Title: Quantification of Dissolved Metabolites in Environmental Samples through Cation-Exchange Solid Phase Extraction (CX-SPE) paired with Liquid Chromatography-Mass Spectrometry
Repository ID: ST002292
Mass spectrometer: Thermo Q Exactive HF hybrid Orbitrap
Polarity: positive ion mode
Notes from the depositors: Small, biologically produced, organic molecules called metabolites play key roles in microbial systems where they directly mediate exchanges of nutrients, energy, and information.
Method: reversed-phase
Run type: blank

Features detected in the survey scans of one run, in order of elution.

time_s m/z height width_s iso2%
41 505.867 1.4e5 2 -
41 548.076 1.4e5 3 -
41 852.779 1.4e5 1 -
41 484.873 1.3e5 2 -
41 623.845 1.3e5 2 -
41 509.848 1.3e5 2 -
41 203.971 1.3e5 1 -
41 155.970 1.3e5 3 -
41 328.905 1.3e5 4 -
41 359.903 1.2e5 2 -
41 523.876 1.2e5 1 -
41 229.940 1.2e5 2 -
41 633.054 1.1e5 2 -
41 510.873 1.1e5 2 -
41 567.836 1.1e5 2 -
41 597.817 1.0e5 1 -
41 513.922 9.4e4 1 -
41 227.916 9.3e4 2 -
41 482.858 8.8e4 2 -
41 595.838 8.6e4 1 -
41 590.845 8.4e4 2 -
41 379.830 8.2e4 2 -
41 717.056 5.7e5 2 -
41 718.784 5.5e5 2 -
41 540.863 5.4e5 2 -
41 512.868 5.2e5 2 -
41 611.815 4.8e5 2 -
41 340.917 4.7e5 2 -
41 368.912 4.5e5 2 -
41 419.853 4.4e5 2 -
41 597.846 4.3e5 2 -
41 279.926 4.1e5 2 -
41 696.793 2.9e5 2 -
41 325.925 2.8e5 2 -
41 625.841 2.6e5 2 -
41 343.966 2.6e5 2 -
41 504.831 2.6e5 2 -
41 363.897 2.5e5 2 -
41 374.893 2.5e5 2 -
41 399.896 2.4e5 2 -
41 589.808 2.2e5 2 -
41 682.823 2.1e5 2 -
41 887.011 2.1e5 2 -
41 443.865 2.1e5 2 -
41 710.818 2.0e5 2 -
41 619.837 1.9e5 1 -
41 295.894 1.9e5 2 -
41 318.948 1.8e5 2 -
41 767.801 1.7e5 1 -
41 156.077 1.6e5 3 -
41 866.748 1.4e5 2 -
41 393.915 1.4e5 2 -
41 795.796 1.4e5 1 -
41 595.850 1.3e5 2 -
41 533.851 1.3e5 2 -
41 598.899 1.2e5 1 -
41 180.894 1.2e5 4 -
41 613.820 1.2e5 2 -
41 168.966 1.1e5 2 -
41 569.851 1.1e5 1 -
41 556.837 1.0e5 1 -
41 631.075 9.7e4 2 -
41 261.948 9.7e4 2 -
41 674.785 9.1e4 2 -
41 461.864 8.8e4 2 -
42 148.993 5.6e5 2 -
42 364.904 4.2e5 2 -
42 802.034 3.6e5 2 -
42 803.762 3.4e5 2 -
42 233.971 3.1e5 2 -
42 457.834 2.8e5 2 -
42 449.881 2.7e5 2 -
42 448.874 2.4e5 2 -
42 542.811 2.4e5 2 -
42 534.859 2.4e5 2 -
42 182.970 2.3e5 2 -
42 393.120 2.2e5 4 -
42 546.098 2.1e5 2 -
42 380.872 2.1e5 2 -
42 278.919 2.0e5 2 -
42 372.856 2.0e5 2 -
42 379.150 2.0e5 3 -
42 781.770 1.9e5 2 -
42 346.926 1.8e5 2 -
42 479.825 1.8e5 2 -
42 289.915 1.8e5 2 -
42 627.789 1.6e5 2 -
42 413.883 1.6e5 2 -
42 203.053 1.5e5 3 -
42 563.075 1.5e5 2 -
42 194.949 1.5e5 2 -
42 564.803 1.5e5 1 -
42 431.903 1.5e5 2 -
42 465.848 1.4e5 1 -
42 109.971 1.3e5 2 -
42 516.881 1.3e5 1 -
42 495.880 1.3e5 2 -
42 245.965 1.3e5 3 -
42 648.052 1.2e5 2 -
42 649.780 1.1e5 1 -
42 125.939 1.1e5 2 -
42 528.842 1.0e5 2 -
42 527.900 1.0e5 1 -
42 712.766 9.5e4 2 -
42 145.979 9.2e4 1 -
42 108.964 8.7e4 1 -
42 147.040 8.7e4 2 -
42 120.066 3.8e5 3 -
42 461.120 3.2e5 2 -
42 394.847 1.7e5 2 -
42 309.870 1.4e5 2 -
42 350.850 1.1e5 2 -
42 92.071 1.1e5 3 -
42 265.872 1.0e5 2 -
42 139.915 1.0e5 2 -
42 445.947 3.4e5 2 -
42 268.981 2.6e5 3 -
42 530.924 2.4e5 2 -
42 478.097 1.7e5 2 -
42 175.119 1.6e5 2 -
42 351.927 1.3e5 2 -
42 419.134 9.7e4 5 -
42 291.965 8.9e4 1 -
42 351.982 8.8e4 3 -
42 196.060 4.6e5 3 -
42 148.060 3.6e5 3 -
42 227.954 3.6e5 4 -
42 159.076 3.4e5 3 -
42 337.153 2.8e5 4 -
42 157.170 2.4e5 2 -
42 374.195 1.6e5 4 -
42 113.108 1.6e5 2 -
42 365.105 1.5e5 3 -
42 217.082 1.4e5 7 -
42 289.970 1.3e5 2 -
42 399.128 8.9e4 5 -
42 626.061 8.9e4 2 -
42 192.087 8.2e4 2 -
43 164.092 5.2e5 3 -
43 146.081 4.7e5 1 -
43 276.975 4.5e5 2 -
43 119.045 4.3e5 2 -
43 176.103 3.4e5 3 -
43 133.061 3.1e5 2 -
43 96.081 2.8e5 4 -
43 131.045 2.1e5 2 -
43 130.050 1.9e5 3 -
43 361.953 1.8e5 2 -
43 270.922 1.7e5 1 -
43 195.076 1.5e5 2 -
43 355.900 1.2e5 1 -
43 199.960 1.2e5 2 -
43 105.066 1.1e5 2 -
43 163.071 1.1e5 3 -
43 194.102 1.0e5 3 -
43 541.084 9.3e4 3 -
43 174.076 9.0e4 7 -
43 161.092 5.5e5 2 -
43 162.076 5.0e5 2 -
43 185.944 4.6e5 3 -
43 113.035 3.8e5 4 -
43 103.051 3.6e5 3 -
43 400.222 3.5e5 2 -
43 147.076 3.0e5 3 -
43 160.108 2.7e5 2 -
43 176.092 2.5e5 5 -
43 115.050 2.5e5 4 -
43 166.107 2.3e5 3 -
43 177.087 2.2e5 2 -
43 132.077 2.2e5 5 -
43 145.097 2.1e5 2 -
43 103.087 2.1e5 2 -
43 175.071 2.0e5 2 -
43 114.072 1.6e5 2 -
43 144.066 1.6e5 3 -
43 203.103 1.5e5 4 -
43 375.037 1.4e5 2 -
43 117.103 1.2e5 9 -
43 126.066 1.2e5 2 -
43 179.012 8.6e4 4 -
43 130.086 4.8e5 2 -
43 192.069 3.1e5 4 -
43 142.098 3.1e5 2 -
43 170.081 2.8e5 4 -
43 157.061 2.8e5 3 -
43 171.040 2.6e5 4 -
43 120.102 2.6e5 2 -
43 128.071 2.3e5 8 -
43 173.092 2.2e5 9 -
43 95.024 1.8e5 3 -
43 194.120 1.7e5 1 -
43 190.107 1.6e5 4 -
43 205.118 1.5e5 2 -
43 246.007 1.4e5 4 -
43 161.056 1.2e5 4 -
43 110.097 1.2e5 4 -
43 119.086 1.1e5 6 -
43 97.029 1.0e5 4 -
43 189.087 1.0e5 7 -
43 252.144 1.0e5 3 -
43 153.127 8.9e4 11 -
43 155.082 8.1e4 2 -
44 127.050 4.9e5 4 -
44 132.066 3.6e5 6 -
44 143.082 2.4e5 6 -
44 456.106 2.1e5 4 -
44 192.123 1.6e5 5 -
44 206.102 1.5e5 6 -
44 139.050 1.4e5 3 -
44 301.158 1.3e5 2 -
44 254.009 1.3e5 5 -
44 354.059 1.3e5 2 -
44 175.108 1.3e5 5 -
44 530.190 1.1e5 2 -
44 241.002 1.1e5 6 -
44 187.071 9.0e4 5 -
44 191.066 8.9e4 3 -
44 95.019 5.0e5 6 -
44 232.027 4.2e5 4 -
44 160.023 2.7e5 38 -
44 133.052 2.0e5 3 -
44 232.096 1.5e5 2 -
44 214.017 1.3e5 4 -
44 170.092 1.2e5 3 -
44 107.086 1.1e5 12 -
44 163.017 9.4e4 3 -
44 124.087 4.7e5 5 -
44 91.055 2.9e5 7 -
44 115.076 1.7e5 5 -
44 180.831 1.4e5 3 -
44 247.129 1.1e5 3 -
44 98.072 8.1e4 2 -
45 164.038 3.2e5 4 -
45 181.646 2.3e5 2 -
45 170.096 1.6e5 8 -
45 90.916 1.3e5 2 -
45 181.141 1.2e5 4 -
45 143.107 1.2e5 6 -
45 139.112 1.1e5 15 -
45 228.032 1.0e5 3 -
45 106.948 1.0e5 4 -
45 228.232 9.8e4 8 -
45 100.937 4.3e5 4 -
45 222.487 2.7e5 4 -
45 103.062 2.4e5 2 -
45 180.380 2.3e5 4 -
45 185.006 2.2e5 4 -
45 186.022 1.6e5 4 -
45 256.080 1.6e5 2 -
45 261.980 1.3e5 5 -
45 129.091 1.3e5 7 -
45 118.069 1.3e5 3 -
45 134.045 1.2e5 6 -
45 114.066 1.1e5 6 -
45 135.011 1.0e5 4 -
45 186.076 9.0e4 4 -
45 271.038 8.9e4 4 -
45 213.278 8.3e4 11 -
45 274.122 3.6e5 4 -
45 222.998 2.9e5 6 -
45 142.004 2.4e5 40 -
45 142.996 2.1e5 15 -
45 176.959 1.8e5 6 -
45 144.077 1.7e5 6 -
45 134.118 1.3e5 3 -
45 201.087 9.5e4 6 -
45 101.035 8.9e4 5 -
46 129.102 5.7e5 3 -
46 159.030 3.4e5 63 -
46 131.082 3.1e5 4 -
46 136.018 2.0e5 3 -
46 171.076 1.4e5 8 -
46 150.965 1.3e5 4 -
46 273.054 1.2e5 6 -
46 108.058 1.0e5 2 -
46 264.025 9.2e4 4 -
46 235.169 8.5e4 4 -
46 257.970 8.5e4 4 -
46 129.066 3.8e5 6 -
46 182.045 2.6e5 2 -
46 309.106 2.3e5 2 -
46 142.086 2.2e5 5 -
46 469.996 1.8e5 2 -
46 249.054 1.3e5 5 -
46 169.122 1.0e5 5 -
46 158.949 1.0e5 5 -
46 119.992 5.1e5 4 -
46 171.993 4.5e5 10 -
46 165.988 4.3e5 4 -
46 356.059 2.4e5 3 -
46 115.948 2.0e5 4 -
46 112.018 1.5e5 7 -
46 112.040 1.5e5 5 -
46 156.991 1.4e5 6 -
46 174.087 1.2e5 7 -
46 348.180 1.1e5 2 -
46 187.996 9.1e4 7 -
46 117.111 8.7e4 7 -
46 234.947 8.6e4 8 -
46 186.036 8.4e4 5 -
46 360.012 8.2e4 2 -
46 206.085 5.3e5 3 -
46 235.100 4.6e5 2 -
46 132.004 4.6e5 10 -
46 274.038 3.7e5 2 -
46 137.971 3.0e5 5 -
46 178.998 2.8e5 6 -
46 222.488 2.8e5 3 -
46 168.066 2.0e5 7 -
46 330.951 1.8e5 3 -
46 163.001 1.7e5 5 -
46 104.968 1.4e5 5 -
46 98.097 1.3e5 3 -
46 153.055 1.2e5 26 -
46 115.087 1.2e5 2 -
46 206.139 1.0e5 6 -
46 205.036 1.0e5 4 -
46 305.029 9.4e4 2 -
46 416.216 9.1e4 4 -
46 138.995 8.8e4 7 -
46 148.112 8.7e4 5 -
46 397.085 8.6e4 3 -
46 223.015 8.5e4 3 -
47 119.961 3.9e5 6 -
47 233.966 3.1e5 2 -
47 182.081 2.6e5 8 -
47 130.967 2.5e5 11 -
47 171.035 2.4e5 5 -
47 139.988 2.3e5 8 -
47 317.189 2.0e5 3 -
47 112.076 1.9e5 5 -
47 235.962 1.7e5 3 -
47 231.971 1.7e5 3 -
47 199.997 1.4e5 7 -
47 100.510 1.1e5 2 -
47 116.972 1.1e5 8 -
47 352.027 1.0e5 2 -
47 95.061 9.7e4 6 -
47 307.935 9.7e4 2 -
47 131.930 9.1e4 8 -
47 198.001 9.1e4 4 -
47 346.002 8.9e4 3 -
47 203.009 8.5e4 1 -
47 155.981 8.3e4 3 -
47 113.071 4.7e5 4 -
47 199.029 1.8e5 8 -
47 115.964 1.8e5 9 -
47 135.044 1.7e5 7 -
47 126.972 1.6e5 8 -
47 193.989 1.5e5 6 -
47 144.138 1.5e5 21 -
47 208.039 1.5e5 7 -
47 152.995 1.4e5 7 -
47 317.091 1.3e5 7 -
47 188.563 1.3e5 8 -
47 126.990 1.1e5 9 -
47 192.976 1.0e5 8 -
47 167.999 9.7e4 3 -
47 171.055 9.0e4 12 -
47 163.039 8.8e4 11 -
47 171.006 8.6e4 8 -
47 155.107 8.1e4 5 -
47 202.993 5.7e5 3 -
47 148.018 4.9e5 9 -
47 102.055 2.5e5 6 -
47 185.042 2.2e5 9 -
47 136.994 2.1e5 5 -
47 112.051 1.6e5 3 -
47 195.968 1.6e5 10 -
47 177.033 1.0e5 6 -
47 239.041 9.5e4 6 -
47 155.993 9.4e4 6 -
47 175.017 9.1e4 5 -
47 319.087 8.3e4 7 -
48 152.071 5.8e5 7 -
48 146.081 5.1e5 5 -
48 141.066 3.8e5 7 -
48 172.956 2.8e5 8 -
48 173.063 1.9e5 3 -
48 110.522 1.4e5 6 -
48 210.019 1.4e5 6 -
48 195.027 1.1e5 2 -
48 336.033 9.5e4 2 -
48 122.097 9.3e4 11 -
48 212.092 8.8e4 4 -
48 125.003 8.3e4 8 -
48 204.123 8.1e4 7 -
48 218.984 2.1e5 9 -
48 231.051 1.7e5 2 -
48 190.979 1.5e5 8 -
48 149.953 1.2e5 10 -
48 176.030 8.6e4 5 -
48 156.984 8.2e4 6 -
48 97.040 5.5e5 3 -
48 100.040 5.4e5 6 -
48 417.026 2.4e5 4 -
48 185.023 1.6e5 8 -
48 409.013 1.5e5 4 -
48 473.005 9.8e4 3 -
48 99.014 9.4e4 4 -
